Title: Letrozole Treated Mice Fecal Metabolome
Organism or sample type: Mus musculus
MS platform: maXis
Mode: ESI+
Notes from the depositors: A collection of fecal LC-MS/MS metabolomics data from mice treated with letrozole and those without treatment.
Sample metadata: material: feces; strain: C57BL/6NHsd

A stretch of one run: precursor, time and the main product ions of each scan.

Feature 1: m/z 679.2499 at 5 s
5-25%: m/z 367.143; 366.132; 338.109
25-60%: m/z 337.103
>60%: m/z 365.134

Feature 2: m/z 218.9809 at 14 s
<5%: m/z 183.002; 100.970
5-25%: m/z 218.981; 191.983; 190.988; 181.001; 155.006; 154.005; 146.976; 145.979; 144.980; 134.996; 127.973; 126.968; 109.957; 108.958; 98.973; 84.975
25-60%: m/z 164.990; 163.991; 153.006
>60%: m/z 162.991

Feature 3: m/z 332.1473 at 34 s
5-25%: m/z 150.060
>60%: m/z 149.056; 105.029

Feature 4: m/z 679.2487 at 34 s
5-25%: m/z 367.140; 366.139; 338.106
25-60%: m/z 337.104
>60%: m/z 365.133

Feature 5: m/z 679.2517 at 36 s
5-25%: m/z 366.137; 338.104
25-60%: m/z 337.103
>60%: m/z 365.134

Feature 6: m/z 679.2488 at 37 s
5-25%: m/z 366.138; 338.105
25-60%: m/z 337.102
>60%: m/z 365.134

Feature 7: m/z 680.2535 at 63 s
5-25%: m/z 366.137; 338.106
25-60%: m/z 337.101
>60%: m/z 365.133

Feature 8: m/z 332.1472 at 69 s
5-25%: m/z 150.061
>60%: m/z 149.056; 105.029

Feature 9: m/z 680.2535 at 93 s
5-25%: m/z 367.141; 338.104
25-60%: m/z 366.138; 337.103
>60%: m/z 365.135

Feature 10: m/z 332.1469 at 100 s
5-25%: m/z 150.061
25-60%: m/z 105.029
>60%: m/z 149.056

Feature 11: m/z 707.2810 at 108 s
5-25%: m/z 598.168; 594.757; 586.779; 552.870; 546.128; 533.512; 516.956; 509.050; 490.935; 477.020; 464.072; 463.972; 428.823; 426.795; 423.126; 338.101; 337.099; 264.089; 216.946; 149.056
25-60%: m/z 366.142
>60%: m/z 365.134

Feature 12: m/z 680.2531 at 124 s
5-25%: m/z 338.107
25-60%: m/z 366.139; 337.101
>60%: m/z 365.135

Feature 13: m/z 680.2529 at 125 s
5-25%: m/z 366.140; 338.109
25-60%: m/z 337.103
>60%: m/z 365.133

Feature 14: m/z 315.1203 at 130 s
<5%: m/z 106.032
5-25%: m/z 150.060
>60%: m/z 149.057; 105.029

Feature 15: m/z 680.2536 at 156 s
5-25%: m/z 366.139; 338.107
25-60%: m/z 337.103
>60%: m/z 365.134

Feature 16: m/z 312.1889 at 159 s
<5%: m/z 213.092; 182.110; 150.063; 116.069; 98.059
5-25%: m/z 254.030; 84.958; 77.033
25-60%: m/z 149.056
>60%: m/z 105.029

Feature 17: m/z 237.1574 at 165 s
5-25%: m/z 220.027; 212.020; 211.018; 207.014; 202.014; 164.064; 163.044; 162.050; 161.103; 161.068; 137.081; 136.092; 135.047; 134.056; 133.051; 122.081; 122.055; 110.054; 96.063; 95.056
25-60%: m/z 237.156
>60%: m/z 137.103

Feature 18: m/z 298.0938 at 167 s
5-25%: m/z 256.049; 238.040; 237.126; 236.020; 220.047; 220.025; 203.052; 192.874; 175.057; 164.089; 160.063; 139.015; 138.085; 137.058; 119.046; 110.056; 105.066; 96.077; 93.045; 84.075; 82.061
>60%: m/z 136.058

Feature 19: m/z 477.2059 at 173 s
5-25%: m/z 371.684; 356.078; 343.175; 336.072; 331.179; 330.100; 287.128; 278.059; 276.132; 246.143; 246.125; 223.101; 210.041; 172.090; 162.054; 138.049; 137.081; 130.084; 116.066; 84.076
25-60%: m/z 197.126
>60%: m/z 134.092

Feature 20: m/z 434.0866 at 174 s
<5%: m/z 388.194; 300.039; 265.017; 246.005; 203.084
5-25%: m/z 409.087; 282.027; 209.059; 208.057; 163.055
25-60%: m/z 162.051
>60%: m/z 230.040

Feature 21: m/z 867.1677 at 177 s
<5%: m/z 698.054; 473.081
5-25%: m/z 660.116; 472.072; 208.058
25-60%: m/z 454.061
>60%: m/z 471.070; 453.059

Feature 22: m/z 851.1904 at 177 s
<5%: m/z 457.089
5-25%: m/z 456.095; 455.092; 439.085; 231.044; 208.061
25-60%: m/z 438.084; 230.040
>60%: m/z 437.083

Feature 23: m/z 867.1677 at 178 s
5-25%: m/z 472.072; 454.062; 208.059
25-60%: m/z 471.070
>60%: m/z 453.058

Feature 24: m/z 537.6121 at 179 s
5-25%: m/z 473.076; 472.073; 455.064; 454.061; 337.101; 282.028; 209.062; 191.051; 163.056
25-60%: m/z 190.047; 162.051
>60%: m/z 471.070; 453.059; 208.057

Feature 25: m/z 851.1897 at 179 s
<5%: m/z 230.038
5-25%: m/z 455.093; 439.080
25-60%: m/z 438.084
>60%: m/z 437.081

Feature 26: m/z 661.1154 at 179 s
<5%: m/z 340.119; 323.672; 213.122
5-25%: m/z 472.072; 456.096; 455.065; 453.147; 452.247; 283.028; 264.016; 246.004; 208.060; 190.046; 162.054
25-60%: m/z 471.067; 454.063; 300.037
>60%: m/z 453.060; 282.026

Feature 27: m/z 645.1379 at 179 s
<5%: m/z 367.112; 191.051; 163.053; 150.057
5-25%: m/z 472.073; 471.069; 455.089; 454.059; 453.055; 439.082; 411.106; 409.083; 385.124; 282.023; 230.037; 209.061; 190.047; 162.051
25-60%: m/z 438.084; 208.056; 149.056
>60%: m/z 437.082

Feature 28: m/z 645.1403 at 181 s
5-25%: m/z 545.680; 526.143; 449.019; 440.129; 439.082; 438.085; 435.155; 425.173; 393.087; 385.122; 338.107; 316.124; 315.144; 295.093; 233.122; 216.098; 209.163; 162.056; 150.058; 148.056
25-60%: m/z 437.082
>60%: m/z 149.055

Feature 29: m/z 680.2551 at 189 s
5-25%: m/z 366.138; 338.105
25-60%: m/z 337.103
>60%: m/z 365.133

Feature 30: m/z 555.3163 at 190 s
5-25%: m/z 439.217; 438.227; 419.954; 398.106; 370.219; 367.135; 366.138; 337.103; 336.070; 213.114; 206.117; 202.094; 192.060; 188.107; 162.049; 155.115; 146.060; 100.073
25-60%: m/z 538.309
>60%: m/z 555.311; 537.301; 365.135

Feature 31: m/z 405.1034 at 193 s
5-25%: m/z 361.217; 326.180; 285.034; 284.146; 278.142; 266.032; 230.015; 215.043; 202.014; 193.124; 186.088; 173.080; 162.054; 157.051; 147.058; 146.120; 146.058; 122.055; 110.066; 105.032; 84.073
>60%: m/z 214.044

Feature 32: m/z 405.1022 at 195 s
5-25%: m/z 353.124; 352.123; 315.096; 266.033; 248.024; 238.035; 224.073; 222.051; 215.051; 208.058; 206.118; 188.051; 186.074; 176.070; 168.097; 162.046; 146.054; 143.083; 134.057; 98.053
25-60%: m/z 351.118
>60%: m/z 214.045

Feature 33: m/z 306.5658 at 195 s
5-25%: m/z 289.041; 284.040; 267.032; 256.045; 251.131; 241.054; 240.052; 238.035; 224.072; 222.044; 220.029; 186.021; 184.003; 152.060; 148.083; 120.078; 111.050; 83.057
25-60%: m/z 248.019; 230.011
>60%: m/z 266.033; 146.056

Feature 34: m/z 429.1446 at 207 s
5-25%: m/z 412.172; 348.174; 332.169; 278.147; 262.139; 230.101; 229.095; 207.968; 185.099; 184.098; 175.053; 166.077; 156.075; 133.062; 132.044; 125.069; 113.055; 85.076
25-60%: m/z 159.056; 142.081
>60%: m/z 331.168; 261.125

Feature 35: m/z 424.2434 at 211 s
5-25%: m/z 343.109; 309.080; 283.097; 269.093; 265.155; 250.113; 241.133; 211.135; 211.098; 192.098; 162.977; 159.088; 153.044; 133.096; 119.027; 116.065; 110.065
25-60%: m/z 231.169; 180.985; 128.066; 100.072
>60%: m/z 118.083

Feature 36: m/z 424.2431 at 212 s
5-25%: m/z 408.145; 343.255; 309.072; 293.092; 289.048; 241.079; 231.167; 226.899; 204.139; 180.988; 160.075; 159.089; 155.115; 148.064; 137.025; 134.982; 123.053; 110.068; 101.056; 86.090
25-60%: m/z 100.071
>60%: m/z 118.080

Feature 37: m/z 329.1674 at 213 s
<5%: m/z 283.120; 226.059; 178.134; 175.072; 133.038
5-25%: m/z 152.069; 124.072; 117.066
>60%: m/z 149.057; 105.028

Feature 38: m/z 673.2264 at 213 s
5-25%: m/z 541.225; 532.758; 481.206; 454.077; 404.492; 382.189; 362.085; 337.103; 329.105; 315.140; 313.133; 309.071; 299.138; 298.120; 279.127; 278.107; 199.086; 182.078; 150.074
25-60%: m/z 357.143; 149.056
>60%: m/z 163.073

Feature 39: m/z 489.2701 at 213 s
5-25%: m/z 335.107; 298.127; 289.196; 287.149; 263.138; 263.115; 221.080; 188.066; 181.122; 172.148; 171.145; 156.075; 149.060; 126.059; 116.065; 98.983; 98.091; 86.093; 84.078
25-60%: m/z 227.137; 120.077
>60%: m/z 199.140

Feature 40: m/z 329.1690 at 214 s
<5%: m/z 215.145; 197.092; 172.031; 155.081; 138.064; 92.045; 79.048
5-25%: m/z 199.044; 152.070; 94.063; 86.093
>60%: m/z 149.056; 105.030

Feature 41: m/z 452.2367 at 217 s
5-25%: m/z 409.215; 397.219; 384.208; 338.106; 323.091; 311.181; 271.090; 269.120; 259.164; 249.072; 244.061; 239.168; 229.005; 217.083; 213.149; 163.036; 156.064; 136.073; 110.072; 101.076
>60%: m/z 146.076; 100.071

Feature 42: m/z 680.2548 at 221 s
<5%: m/z 367.140
5-25%: m/z 338.103
25-60%: m/z 366.138; 337.103
>60%: m/z 365.134

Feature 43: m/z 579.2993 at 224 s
5-25%: m/z 559.214; 434.177; 413.685; 365.136; 341.072; 338.095; 317.172; 271.144; 269.180; 267.129; 267.107; 265.103; 262.128; 253.150; 192.098; 176.070; 158.081; 116.069
25-60%: m/z 289.174; 263.132; 176.090
>60%: m/z 337.104

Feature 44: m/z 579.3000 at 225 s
5-25%: m/z 519.193; 479.204; 463.116; 373.148; 366.155; 338.101; 311.124; 286.103; 279.111; 267.120; 263.128; 246.149; 223.111; 187.142; 186.071; 184.091; 180.102; 177.088; 156.049; 120.077
25-60%: m/z 176.087
>60%: m/z 337.104

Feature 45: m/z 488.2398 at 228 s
5-25%: m/z 485.099; 377.128; 359.128; 338.169; 295.160; 277.098; 231.166; 205.133; 173.074; 170.118; 148.033; 130.056; 126.055; 122.058; 120.077; 120.043; 116.069; 106.043; 105.029
25-60%: m/z 488.240; 138.050
>60%: m/z 166.046

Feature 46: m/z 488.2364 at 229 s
<5%: m/z 337.143; 297.135; 283.120; 208.105; 199.075; 148.106; 127.054; 116.067; 85.021
5-25%: m/z 488.237; 295.160; 251.136; 187.138; 180.098; 173.074; 122.058; 108.039
25-60%: m/z 138.050
>60%: m/z 166.047

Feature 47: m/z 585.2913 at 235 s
5-25%: m/z 541.257; 426.109; 423.237; 337.111; 323.156; 296.163; 294.177; 279.127; 268.150; 263.131; 251.136; 247.158; 211.107; 210.074; 206.117; 167.047; 138.051; 126.053; 120.076
25-60%: m/z 585.291; 295.166
>60%: m/z 166.046

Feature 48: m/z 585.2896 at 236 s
<5%: m/z 279.136; 120.039
5-25%: m/z 541.256; 323.157; 296.166; 295.162; 252.139; 251.134; 181.090; 167.049; 138.050; 126.051; 122.056; 120.078; 116.065
25-60%: m/z 585.290
>60%: m/z 166.046

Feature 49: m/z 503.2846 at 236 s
5-25%: m/z 379.159; 296.081; 291.170; 263.129; 241.154; 214.161; 187.142; 187.078; 180.027; 177.056; 167.078; 166.088; 134.091; 121.060; 120.078; 112.106; 104.046; 100.072; 93.061
25-60%: m/z 169.129; 116.067
>60%: m/z 213.158

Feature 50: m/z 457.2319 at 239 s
5-25%: m/z 368.111; 315.198; 309.182; 309.152; 292.157; 291.169; 283.098; 261.090; 232.073; 225.082; 213.129; 207.118; 199.144; 195.032; 149.055; 143.116; 126.091; 125.103; 116.063; 86.091
25-60%: m/z 144.097
>60%: m/z 206.115

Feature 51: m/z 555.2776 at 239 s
5-25%: m/z 512.254; 511.263; 473.176; 459.131; 438.154; 367.142; 339.111; 321.083; 317.184; 315.109; 309.179; 273.149; 259.097; 221.124; 215.145; 193.069; 187.106; 137.043; 105.032
25-60%: m/z 337.105; 265.156
>60%: m/z 136.037

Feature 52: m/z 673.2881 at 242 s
5-25%: m/z 594.274; 539.200; 469.258; 431.196; 345.176; 337.098; 333.171; 315.118; 290.153; 271.057; 222.053; 211.142; 180.097; 164.077; 163.052; 116.074; 105.029
25-60%: m/z 673.287; 344.171; 343.159; 149.055
>60%: m/z 163.072

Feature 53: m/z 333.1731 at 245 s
<5%: m/z 236.123; 197.089; 131.044
5-25%: m/z 277.084; 271.093; 268.101; 267.098; 254.083; 253.083; 249.089; 226.090; 221.093; 211.071; 210.066; 207.077; 183.078; 179.083; 150.061; 145.058
25-60%: m/z 225.089
>60%: m/z 149.056; 105.030

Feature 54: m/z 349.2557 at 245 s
5-25%: m/z 295.108; 277.082; 268.101; 254.084; 239.103; 231.075; 226.097; 221.094; 211.072; 197.091; 195.073; 179.085; 161.093; 143.075; 107.043; 93.066; 85.081
25-60%: m/z 271.093; 253.084; 249.090
>60%: m/z 267.098; 225.088

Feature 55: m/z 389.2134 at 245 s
5-25%: m/z 372.102; 355.080; 352.057; 336.069; 328.108; 325.075; 323.059; 318.190; 309.096; 291.077; 279.027; 267.096
25-60%: m/z 389.212; 387.071; 370.070; 369.061; 343.087; 335.070; 327.106; 317.194
>60%: m/z 371.093; 353.085

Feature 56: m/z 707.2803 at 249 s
<5%: m/z 627.318; 399.189; 394.165; 385.121; 365.190; 301.071; 263.138; 152.077
5-25%: m/z 705.343; 367.134; 337.107
25-60%: m/z 366.137
>60%: m/z 365.133

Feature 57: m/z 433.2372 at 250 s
5-25%: m/z 414.260; 398.187; 386.174; 384.057; 362.220; 317.162; 245.078; 232.101; 231.068; 199.148; 189.164; 181.042; 165.084; 164.111; 157.008; 153.087; 143.083; 132.081; 131.075; 105.033
>60%: m/z 433.237; 361.217

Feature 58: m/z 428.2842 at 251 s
5-25%: m/z 343.084; 255.087; 227.057; 222.040; 215.020; 211.143; 197.008; 171.104; 150.058; 147.078; 145.096; 143.084; 119.081; 116.066; 107.081; 107.046; 105.065; 105.029; 103.072; 86.090
25-60%: m/z 120.078
>60%: m/z 131.066

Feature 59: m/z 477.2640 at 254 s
5-25%: m/z 461.276; 407.233; 406.238; 352.935; 343.200; 342.168; 304.112; 297.112; 289.163; 251.154; 247.130; 241.130; 239.068; 225.067; 197.126; 187.113; 185.092; 182.109; 126.094; 108.040
25-60%: m/z 477.264
>60%: m/z 405.246

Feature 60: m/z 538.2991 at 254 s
5-25%: m/z 536.310; 461.023; 427.204; 425.191; 387.186; 366.262; 337.104; 325.126; 314.119; 308.211; 283.156; 278.992; 276.167; 249.175; 182.097; 182.077; 181.095; 163.110; 159.088; 117.070; 109.099
>60%: m/z 248.173

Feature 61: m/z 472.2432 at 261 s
5-25%: m/z 347.155; 303.169; 181.103; 168.063
>60%: m/z 180.098

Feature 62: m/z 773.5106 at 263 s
<5%: m/z 655.230; 448.180; 434.171; 421.252; 381.214
5-25%: m/z 464.182; 433.172; 337.108
25-60%: m/z 773.514
>60%: m/z 463.183

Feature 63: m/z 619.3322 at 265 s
5-25%: m/z 538.286; 490.189; 440.070; 381.156; 365.137; 364.195; 337.110; 331.181; 312.174; 311.164; 309.161; 307.152; 263.137; 251.112; 249.159; 229.154; 157.091; 120.074; 116.067
25-60%: m/z 391.182
>60%: m/z 363.189; 250.105
